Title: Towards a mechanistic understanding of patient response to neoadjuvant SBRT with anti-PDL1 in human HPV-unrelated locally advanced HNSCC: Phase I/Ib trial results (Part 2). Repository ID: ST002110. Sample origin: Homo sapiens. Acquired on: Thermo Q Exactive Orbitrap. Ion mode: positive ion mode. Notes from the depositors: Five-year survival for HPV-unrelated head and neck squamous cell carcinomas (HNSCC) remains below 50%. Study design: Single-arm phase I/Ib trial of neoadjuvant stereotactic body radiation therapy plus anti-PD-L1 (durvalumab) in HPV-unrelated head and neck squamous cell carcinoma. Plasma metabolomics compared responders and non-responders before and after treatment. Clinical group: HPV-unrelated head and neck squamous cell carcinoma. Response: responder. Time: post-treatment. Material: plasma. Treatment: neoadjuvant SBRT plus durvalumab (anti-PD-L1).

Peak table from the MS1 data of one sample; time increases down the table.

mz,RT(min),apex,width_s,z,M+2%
290.886,3.99,2.7e5,7,-,-
103.955,3.99,2.4e5,13,-,-
327.918,3.99,2.0e5,4,-,-
147.984,3.99,1.4e5,16,-,-
188.512,3.99,1.3e5,5,-,-
202.016,3.99,7.0e4,5,-,-
287.980,3.99,4.3e5,8,-,-
196.993,3.99,2.5e5,15,-,-
90.005,3.99,2.3e5,8,-,-
168.484,3.99,2.3e5,9,-,-
234.956,3.99,2.3e5,12,-,-
313.928,3.99,2.3e5,8,-,-
140.962,3.99,2.2e5,11,-,-
169.997,3.99,2.1e5,17,-,-
165.007,3.99,2.0e5,2,-,-
193.989,3.99,1.9e5,12,-,-
122.964,3.99,1.6e5,3,-,-
77.001,3.99,1.2e5,3,-,-
125.956,3.99,1.1e5,10,-,-
338.906,3.99,9.3e4,9,-,-
144.043,3.99,8.0e4,4,-,-
138.980,3.99,7.6e4,6,-,-
325.860,3.99,6.1e4,6,-,-
277.860,4.00,1.5e5,7,-,-
170.981,4.00,1.2e5,10,-,-
120.015,4.00,8.5e4,3,-,-
168.995,4.00,7.0e4,8,-,-
194.117,4.00,7.5e4,2,-,-
175.960,4.00,7.3e4,4,-,-
72.937,4.01,3.6e5,2,-,-
197.001,4.01,2.8e5,9,-,-
105.954,4.01,1.3e5,10,-,-
326.937,4.01,1.3e5,15,-,-
130.035,4.01,1.1e5,3,-,-
165.994,4.01,1.1e5,13,-,-
129.951,4.01,1.0e5,19,-,-
240.039,4.01,9.2e4,4,-,-
114.518,4.01,8.9e4,4,-,-
208.021,4.01,7.9e4,5,-,-
233.138,4.01,7.3e4,3,-,-
228.986,4.01,1.3e5,5,-,-
229.011,4.01,9.9e4,7,-,-
129.954,4.01,9.2e4,15,-,-
302.896,4.01,6.9e4,2,-,-
280.932,4.01,6.4e4,6,-,-
296.860,4.02,1.4e5,11,-,-
98.016,4.02,1.4e5,4,-,-
73.532,4.02,6.6e4,6,-,-
200.033,4.02,6.5e4,4,-,-
252.071,4.02,5.3e5,15,-,-
125.529,4.02,4.4e5,13,-,-
98.961,4.02,3.6e5,10,-,-
295.896,4.02,2.4e5,8,-,-
201.991,4.02,2.3e5,12,-,-
191.978,4.02,1.1e5,8,-,-
250.075,4.02,9.0e4,11,-,-
96.961,4.03,3.9e5,4,-,-
137.037,4.03,2.3e5,5,-,-
155.974,4.03,2.3e5,17,-,-
193.504,4.03,2.0e5,9,-,-
169.002,4.03,2.0e5,9,-,-
113.518,4.03,1.8e5,2,-,-
212.011,4.03,1.5e5,6,-,-
306.891,4.03,1.5e5,17,-,-
202.509,4.03,1.2e5,18,-,-
166.476,4.03,1.1e5,6,-,-
181.996,4.03,9.2e4,4,-,-
124.978,4.03,8.8e4,3,-,-
187.960,4.03,8.8e4,11,-,-
125.038,4.03,8.7e4,5,-,-
294.862,4.03,3.8e5,12,-,-
138.480,4.03,2.7e5,9,-,-
127.972,4.03,1.5e5,8,-,-
113.007,4.03,1.1e5,6,-,-
100.932,4.03,9.1e4,13,-,-
391.284,4.03,6.4e4,2,-,-
202.973,4.04,8.7e4,7,-,-
149.001,4.04,5.3e4,3,-,-
113.518,4.05,1.3e5,3,-,-
179.506,4.05,9.7e4,3,-,-
251.928,4.05,7.2e4,10,-,-
191.997,4.05,6.5e4,13,-,-
224.076,4.05,4.0e5,12,-,-
197.992,4.05,3.1e5,16,-,-
271.894,4.05,6.9e4,6,-,-
123.532,4.05,6.7e4,2,-,-
140.011,4.05,6.0e4,15,-,-
304.891,4.06,4.9e5,11,-,-
127.967,4.06,4.2e5,18,-,-
125.964,4.06,2.5e5,17,-,-
138.991,4.06,2.1e5,1,-,-
276.896,4.06,1.8e5,11,-,-
184.961,4.06,1.3e5,18,-,-
404.816,4.06,1.1e5,6,-,-
258.886,4.06,1.0e5,13,-,-
241.998,4.06,8.7e4,12,-,-
126.955,4.06,2.7e5,16,-,-
109.989,4.06,1.0e5,13,-,-
112.986,4.06,5.3e4,4,-,-
117.028,4.07,2.4e5,3,-,-
